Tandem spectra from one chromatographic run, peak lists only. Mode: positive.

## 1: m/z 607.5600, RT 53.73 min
-----
589.741;0.220
588.809;0.098
551.587;0.585
550.577;0.175
533.684;0.180
532.733;0.371
323.299;0.158
322.211;0.402
321.139;0.297
269.055;0.099
268.185;0.351
267.232;0.612
266.258;1.000
249.216;0.126
248.124;0.239
247.266;0.252
165.184;0.093
135.134;0.115
-----

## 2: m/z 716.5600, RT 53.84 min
-----
575.529;0.133
185.027;0.141
184.117;1.000
-----

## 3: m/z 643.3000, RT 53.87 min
-----
626.305;1.000
624.985;0.132
342.091;0.127
340.129;0.084
268.231;0.075
267.148;0.372
-----

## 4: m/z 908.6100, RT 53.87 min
-----
890.395;0.043
889.790;0.053
878.935;0.064
790.746;0.061
746.861;0.208
723.507;0.081
722.544;0.397
714.785;0.250
692.762;0.044
676.626;0.078
664.742;0.056
631.701;0.049
587.506;0.070
585.660;0.106
584.650;1.000
549.338;0.044
503.083;0.045
341.799;0.083
-----

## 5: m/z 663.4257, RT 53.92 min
-----
645.736;0.088
644.753;0.060
607.544;0.962
606.554;0.140
551.362;0.125
533.476;0.040
522.679;1.000
307.992;0.040
307.211;0.114
-----

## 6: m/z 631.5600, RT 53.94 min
-----
614.656;0.127
613.405;0.128
575.538;0.078
557.897;0.047
349.412;0.071
343.339;0.751
342.316;1.000
341.347;0.491
293.268;0.082
272.224;0.057
265.215;0.060
-----

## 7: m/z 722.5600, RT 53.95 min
-----
598.572;0.120
597.598;0.189
185.028;0.210
184.034;1.000
-----

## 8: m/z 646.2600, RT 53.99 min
-----
629.560;0.331
628.698;1.000
627.775;0.645
616.758;0.068
609.758;0.067
603.818;0.083
601.613;0.054
590.471;0.210
589.439;0.413
586.615;0.052
585.747;0.051
582.852;0.054
533.530;0.072
378.801;0.060
364.361;0.814
361.376;0.051
335.842;0.065
270.283;0.086
-----

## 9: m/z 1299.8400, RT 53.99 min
-----
1282.366;0.046
1208.261;0.055
1104.909;0.041
1077.695;0.075
1076.719;0.065
846.694;0.067
761.729;0.113
760.707;0.474
759.741;1.000
758.765;0.777
758.120;0.063
732.556;0.131
720.883;0.046
542.795;0.059
540.724;0.047
-----

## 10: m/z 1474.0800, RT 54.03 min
-----
941.764;0.048
773.768;0.109
772.720;0.102
760.772;0.162
759.762;0.479
758.713;1.000
730.786;0.084
729.760;0.047
716.718;0.521
715.672;0.488
714.789;0.421
-----

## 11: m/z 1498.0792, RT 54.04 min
-----
1439.206;0.050
784.760;0.096
782.729;0.114
781.514;0.152
780.667;0.127
772.915;0.050
766.576;0.062
759.474;0.073
758.660;1.000
754.774;0.084
740.557;0.339
738.454;0.042
732.851;0.131
722.750;0.059
714.700;0.108
-----

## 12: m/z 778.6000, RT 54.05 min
-----
760.819;0.356
735.701;0.158
733.607;0.424
720.793;0.547
719.621;0.532
651.114;0.312
650.001;0.159
637.661;0.623
595.663;0.143
593.677;1.000
592.710;0.183
591.696;0.155
504.343;0.096
502.409;0.102
478.531;0.103
476.302;0.111
390.368;0.108
184.175;0.800
-----

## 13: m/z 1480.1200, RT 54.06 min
-----
1421.371;0.064
1420.268;0.070
942.723;0.068
904.723;0.054
903.780;0.054
773.688;0.121
772.690;0.102
760.675;0.253
759.730;1.000
758.718;0.690
735.670;0.101
734.759;0.078
722.692;0.239
721.682;0.808
720.738;0.688
-----

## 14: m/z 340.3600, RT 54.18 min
-----
323.289;0.340
322.298;1.000
312.772;0.043
312.127;0.062
311.230;0.103
296.199;0.076
295.354;0.056
284.318;0.049
280.336;0.054
276.120;0.090
267.172;0.043
248.279;0.056
180.229;0.052
166.814;0.073
149.932;0.067
137.171;0.062
136.168;0.053
97.091;0.051
-----

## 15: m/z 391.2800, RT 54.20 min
-----
373.461;0.429
317.331;0.050
307.276;0.066
279.198;1.000
261.053;0.181
205.247;0.045
191.183;0.055
167.038;0.206
163.176;0.055
149.077;0.961
137.125;0.068
123.160;0.045
113.136;0.323
109.125;0.053
-----

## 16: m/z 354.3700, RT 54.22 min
-----
337.285;0.371
336.329;0.192
175.119;0.667
103.039;1.000
-----

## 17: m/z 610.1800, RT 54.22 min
-----
591.659;0.041
418.996;0.049
415.036;0.097
400.985;0.067
355.070;1.000
299.061;0.159
285.009;0.136
281.051;0.089
267.268;0.042
239.095;0.127
221.084;0.188
167.056;0.041
149.045;0.092
-----

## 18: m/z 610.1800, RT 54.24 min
-----
592.768;0.303
591.779;0.200
577.297;0.064
553.565;0.051
371.103;0.056
355.168;1.000
267.047;0.052
-----

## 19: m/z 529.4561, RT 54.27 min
-----
512.331;0.169
511.454;1.000
473.422;0.068
472.458;0.065
466.571;0.079
427.781;0.054
413.438;0.051
403.436;0.166
398.726;0.043
381.466;0.110
297.798;0.113
291.359;0.050
-----

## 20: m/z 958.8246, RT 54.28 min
-----
941.669;0.309
940.844;1.000
927.261;0.560
923.910;0.449
900.914;0.247
899.912;0.328
898.916;0.726
847.901;0.226
845.669;0.326
758.843;0.366
757.871;0.787
623.555;0.287
621.638;0.326
605.781;0.404
560.635;0.302
536.668;0.259
514.671;0.275
274.308;0.318
-----

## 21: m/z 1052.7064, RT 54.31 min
-----
1034.820;1.000
1034.212;0.054
890.896;0.090
872.926;0.093
566.704;0.102
548.701;0.357
309.323;0.108
269.295;0.120
-----

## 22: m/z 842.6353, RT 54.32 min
-----
825.889;0.040
824.721;0.067
784.719;0.087
657.740;1.000
656.802;0.155
655.666;0.128
184.147;0.108
-----

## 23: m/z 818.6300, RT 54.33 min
-----
800.799;0.233
760.721;0.044
759.649;0.053
633.808;0.345
632.722;0.071
631.834;0.059
184.906;0.074
184.148;1.000
-----

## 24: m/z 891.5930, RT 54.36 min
-----
874.764;0.058
873.701;0.265
856.845;0.047
760.723;1.000
759.740;0.347
758.927;0.154
631.749;0.632
583.412;0.046
-----

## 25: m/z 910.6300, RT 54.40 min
-----
892.760;0.152
878.960;0.062
874.975;0.054
852.826;0.087
740.810;0.055
725.451;0.042
724.664;1.000
716.696;0.357
651.747;0.041
605.621;0.049
583.655;0.050
575.639;0.078
390.360;0.070
364.283;0.121
-----

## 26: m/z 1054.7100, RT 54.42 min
-----
1036.870;1.000
892.926;0.046
874.896;0.068
712.802;0.055
567.815;0.059
550.755;0.163
549.678;0.158
548.813;0.060
-----

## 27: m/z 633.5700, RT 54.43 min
-----
615.642;0.541
577.606;0.601
576.667;0.149
559.796;0.758
558.945;0.154
541.729;0.102
349.279;1.000
329.372;0.190
293.274;0.621
292.263;0.992
291.304;0.700
273.301;0.172
267.274;0.183
189.240;0.121
178.013;0.140
176.142;0.165
162.195;0.101
147.157;0.100
-----

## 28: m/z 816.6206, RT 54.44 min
-----
686.227;0.047
631.563;0.306
606.289;0.043
605.517;0.042
591.669;0.044
363.902;0.042
309.278;0.107
295.098;0.051
253.216;0.152
220.862;0.042
184.073;1.000
139.047;0.043
109.082;0.043
-----

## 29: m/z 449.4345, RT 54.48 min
-----
431.410;1.000
413.464;0.087
403.463;0.141
393.375;0.178
379.465;0.159
375.451;0.078
365.338;0.248
351.378;0.230
337.355;0.202
323.246;0.258
309.236;0.304
295.328;0.236
281.253;0.250
267.181;0.203
253.312;0.182
225.277;0.155
197.124;0.087
179.142;0.082
-----

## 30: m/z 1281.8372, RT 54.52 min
-----
1264.185;0.154
1079.330;0.064
991.028;0.101
988.911;0.121
972.991;0.145
916.804;0.092
874.906;0.162
828.915;0.109
785.728;0.413
784.810;0.132
758.797;1.000
742.550;0.100
697.479;0.146
664.894;0.060
627.528;0.122
524.807;0.151
523.270;0.106
308.957;0.075
-----

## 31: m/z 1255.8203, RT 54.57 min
-----
1224.610;0.226
1223.929;0.250
1214.922;0.112
1197.989;0.116
1143.925;0.199
1100.913;0.121
946.104;0.137
848.646;0.124
846.885;0.188
758.717;0.202
746.754;1.000
739.773;0.115
732.650;0.209
718.825;0.255
717.776;0.296
716.808;0.750
640.947;0.104
477.496;0.174
-----

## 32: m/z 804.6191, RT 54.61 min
-----
787.768;0.060
786.735;0.229
772.840;0.052
746.742;0.065
745.556;0.367
663.658;0.077
621.673;0.044
619.617;0.436
618.751;0.043
617.820;0.062
605.673;0.139
397.469;0.098
246.252;0.050
184.190;1.000
-----

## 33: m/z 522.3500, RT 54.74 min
-----
504.563;0.491
503.307;1.000
284.211;0.149
281.185;0.258
266.286;0.067
256.311;0.238
193.207;0.046
184.046;0.061
151.052;0.069
125.100;0.042
-----

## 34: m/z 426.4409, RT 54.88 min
-----
409.397;0.536
408.430;1.000
398.488;0.056
394.432;0.070
390.415;0.068
370.349;0.121
354.427;0.195
326.395;0.075
314.320;0.070
298.309;0.126
282.242;0.093
255.054;0.048
212.236;0.058
209.148;0.054
-----

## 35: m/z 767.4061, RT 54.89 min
-----
626.523;0.120
185.077;0.106
184.073;1.000
-----

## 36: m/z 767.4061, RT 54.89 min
-----
750.402;0.353
627.417;0.041
626.676;1.000
625.747;0.161
184.187;0.142
-----

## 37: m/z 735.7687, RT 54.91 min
-----
605.524;0.043
369.392;0.820
368.388;1.000
186.078;0.059
185.077;0.113
184.073;0.972
-----

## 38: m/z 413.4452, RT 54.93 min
-----
396.309;0.160
395.475;1.000
377.446;0.048
369.803;0.163
358.107;0.045
353.304;0.049
345.350;0.070
341.328;0.210
315.342;0.122
314.362;0.047
313.368;0.118
301.211;0.166
298.363;0.061
241.751;0.052
239.841;0.200
227.213;0.098
163.214;0.055
155.979;0.181
-----

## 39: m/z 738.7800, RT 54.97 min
-----
695.461;0.186
679.467;0.521
597.485;1.000
575.503;0.664
555.472;0.093
533.492;0.100
370.398;0.046
279.268;0.163
237.222;0.056
185.078;0.060
184.073;0.267
164.008;0.949
146.982;0.543
120.966;0.472
95.086;0.055
-----

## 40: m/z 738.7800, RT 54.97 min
-----
720.745;0.096
695.614;0.675
680.672;0.048
679.574;1.000
597.652;0.424
370.423;0.504
369.324;0.554
368.335;0.175
-----

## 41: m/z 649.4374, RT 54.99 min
-----
631.645;0.171
630.797;0.122
593.514;0.242
365.331;0.064
364.301;0.063
191.217;1.000
149.095;0.057
-----

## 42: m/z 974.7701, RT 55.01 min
-----
607.388;0.088
551.328;0.540
495.265;1.000
439.203;0.351
368.388;0.101
-----

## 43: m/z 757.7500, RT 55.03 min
-----
184.834;0.155
184.024;1.000
-----

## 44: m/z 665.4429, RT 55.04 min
-----
648.702;0.199
647.668;0.630
646.719;0.354
630.746;0.137
629.834;0.076
610.243;0.067
609.456;1.000
608.490;0.769
607.705;0.263
605.663;0.092
581.505;0.141
580.503;0.054
555.524;0.077
553.467;0.094
552.574;0.087
459.542;0.053
383.372;0.046
342.075;0.084
-----

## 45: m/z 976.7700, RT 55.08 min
-----
553.334;0.062
552.331;0.093
551.329;0.046
497.271;0.092
496.268;0.165
495.264;0.100
440.206;0.060
439.203;0.046
309.278;0.969
281.247;1.000
-----

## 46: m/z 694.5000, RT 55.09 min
-----
186.077;0.121
185.077;0.280
184.073;1.000
-----

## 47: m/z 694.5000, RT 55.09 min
-----
677.670;0.089
676.734;0.106
651.648;0.057
649.438;0.218
638.608;0.041
186.083;0.045
185.129;0.229
184.176;1.000
-----

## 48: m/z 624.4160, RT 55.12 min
-----
607.618;0.224
606.706;0.650
605.757;0.084
588.739;0.061
579.757;0.053
568.401;1.000
567.505;0.121
566.740;0.114
564.578;0.084
561.734;0.085
560.820;0.040
512.401;0.096
255.291;0.058
-----

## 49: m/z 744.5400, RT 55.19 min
-----
603.674;1.000
602.705;0.136
601.646;0.076
184.198;0.124
-----

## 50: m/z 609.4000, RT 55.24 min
-----
591.696;0.065
590.754;0.069
553.468;1.000
552.453;0.217
497.328;0.120
496.318;0.047
-----

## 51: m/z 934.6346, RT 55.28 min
-----
927.016;0.162
918.760;0.133
917.814;0.327
916.869;1.000
902.763;0.630
899.928;0.238
876.819;0.309
874.705;0.315
870.942;0.143
803.453;0.217
748.574;0.167
740.731;0.126
657.781;0.143
629.790;0.235
596.522;0.173
587.641;0.150
390.346;0.127
324.268;0.130
-----

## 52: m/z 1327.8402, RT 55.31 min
-----
1124.991;0.110
1036.866;1.000
1017.807;0.040
787.959;0.049
787.194;0.084
785.806;0.056
773.720;0.067
772.695;0.919
758.680;0.052
-----

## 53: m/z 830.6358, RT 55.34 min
-----
812.684;0.393
772.773;0.300
771.734;0.493
770.970;0.115
743.584;0.070
718.396;0.059
647.710;0.091
645.701;1.000
644.757;0.175
643.712;0.083
631.784;0.109
575.581;0.266
537.698;0.041
247.221;0.074
246.236;0.065
184.810;0.043
184.081;0.323
-----

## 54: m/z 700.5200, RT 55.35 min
-----
682.690;0.725
681.723;0.260
559.737;0.064
392.373;0.143
391.349;0.237
390.404;0.195
366.345;1.000
337.218;0.314
336.211;0.512
335.317;0.314
-----

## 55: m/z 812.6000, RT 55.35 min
-----
725.608;0.232
714.708;0.121
627.637;0.617
605.642;0.212
207.985;0.233
186.110;0.066
184.998;0.236
184.021;1.000
-----

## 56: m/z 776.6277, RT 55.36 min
-----
187.081;0.066
186.077;0.275
185.077;0.294
184.073;1.000
97.101;0.049
95.086;0.052
-----

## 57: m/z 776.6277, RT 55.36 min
-----
758.720;0.094
635.708;1.000
635.092;0.058
591.626;0.361
184.136;0.109
-----

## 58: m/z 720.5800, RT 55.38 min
-----
677.611;0.117
186.235;0.043
185.189;0.223
184.197;1.000
-----

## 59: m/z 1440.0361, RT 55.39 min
-----
965.038;0.136
742.626;0.842
719.711;0.046
698.643;0.286
601.691;1.000
364.424;0.074
-----

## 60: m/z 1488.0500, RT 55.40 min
-----
1429.335;0.076
1012.877;0.535
790.721;0.077
786.772;0.166
784.822;0.135
772.660;0.762
769.823;0.097
768.821;0.107
746.675;0.080
730.739;0.127
719.750;0.183
718.807;0.099
716.738;0.673
704.775;0.089
698.524;1.000
605.756;0.439
603.810;0.067
602.618;0.077
-----

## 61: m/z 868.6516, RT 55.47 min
-----
850.923;0.920
832.864;0.108
810.737;1.000
809.797;0.139
808.767;0.150
756.876;0.107
737.760;0.103
683.775;0.917
681.903;0.109
677.720;0.089
616.763;0.128
613.713;0.105
589.759;0.120
584.700;0.091
561.587;0.103
337.324;0.268
309.368;0.114
184.125;0.421
-----

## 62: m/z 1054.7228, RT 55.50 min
-----
1036.910;0.051
892.712;0.302
730.709;0.219
568.670;1.000
550.636;0.166
-----

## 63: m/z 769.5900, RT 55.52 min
-----
724.612;0.188
710.588;0.181
709.536;0.088
628.717;0.261
627.682;0.051
626.796;0.051
185.162;0.128
184.151;1.000
-----

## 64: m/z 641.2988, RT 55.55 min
-----
624.485;0.553
623.760;1.000
622.791;0.866
585.500;0.577
584.558;0.169
583.900;0.048
568.918;0.055
557.495;0.046
538.632;0.067
529.480;0.072
515.407;0.146
510.737;0.076
459.374;0.091
340.021;0.206
333.398;0.060
284.317;0.069
283.319;0.116
267.290;0.448
-----

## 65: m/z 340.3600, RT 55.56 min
-----
312.378;0.596
305.306;0.346
304.302;1.000
295.240;0.270
294.369;0.358
283.229;0.293
282.050;0.537
280.338;0.677
276.007;0.261
200.233;0.269
135.004;0.397
125.152;0.356
123.142;0.292
-----

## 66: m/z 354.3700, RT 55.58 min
-----
337.292;0.793
267.075;0.081
175.895;0.083
175.029;1.000
-----

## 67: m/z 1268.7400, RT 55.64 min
-----
1251.154;0.506
1237.783;0.764
1209.248;0.410
1175.800;0.586
1088.777;0.448
1067.905;0.562
1018.081;0.459
1001.929;0.509
995.624;0.602
901.137;0.733
858.718;0.581
744.357;0.612
735.679;0.474
731.320;1.000
665.619;0.510
632.260;0.767
601.749;0.557
588.466;0.519
-----

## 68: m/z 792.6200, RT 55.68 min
-----
734.738;0.041
651.662;0.134
630.764;0.061
612.684;0.274
607.690;1.000
606.719;0.203
605.670;0.147
264.275;0.115
184.062;0.102
-----

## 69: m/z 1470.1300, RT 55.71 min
-----
1410.352;0.040
918.807;0.075
917.880;0.042
749.749;0.167
748.721;0.124
736.625;0.258
735.659;1.000
734.710;0.834
-----

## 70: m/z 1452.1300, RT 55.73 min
-----
1393.283;0.044
917.731;0.087
748.780;0.141
735.606;0.066
734.854;0.682
732.617;0.129
718.670;1.000
717.950;0.089
-----

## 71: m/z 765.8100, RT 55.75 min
-----
722.646;0.083
707.522;0.119
706.704;0.096
667.613;0.063
624.736;0.142
382.463;1.000
-----

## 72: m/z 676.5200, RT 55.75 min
-----
366.266;0.079
365.264;0.133
364.260;0.065
313.264;0.617
312.261;1.000
311.258;0.669
267.286;0.060
266.285;0.062
-----

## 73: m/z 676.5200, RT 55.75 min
-----
658.642;0.253
535.598;0.068
366.254;0.626
365.307;1.000
364.334;0.624
313.235;0.140
312.340;0.213
311.312;0.115
-----

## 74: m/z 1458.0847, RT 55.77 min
-----
1398.424;0.062
1106.867;0.047
784.786;0.118
742.840;0.143
740.790;0.069
736.787;0.067
735.740;0.073
734.800;1.000
721.797;0.047
720.667;0.047
719.891;0.045
716.579;0.103
601.761;0.163
600.878;0.048
-----

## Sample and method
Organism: Homo sapiens
Acquired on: LTQ Orbitrap Velos
Study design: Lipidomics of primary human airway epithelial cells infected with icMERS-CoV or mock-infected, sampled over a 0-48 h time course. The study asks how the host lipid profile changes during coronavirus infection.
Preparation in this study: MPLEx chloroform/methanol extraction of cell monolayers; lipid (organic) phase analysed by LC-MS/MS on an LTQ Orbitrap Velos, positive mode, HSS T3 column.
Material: primary human airway epithelial cells
Time: 36 h
Method: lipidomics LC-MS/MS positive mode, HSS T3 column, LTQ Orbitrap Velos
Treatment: mock infection
Data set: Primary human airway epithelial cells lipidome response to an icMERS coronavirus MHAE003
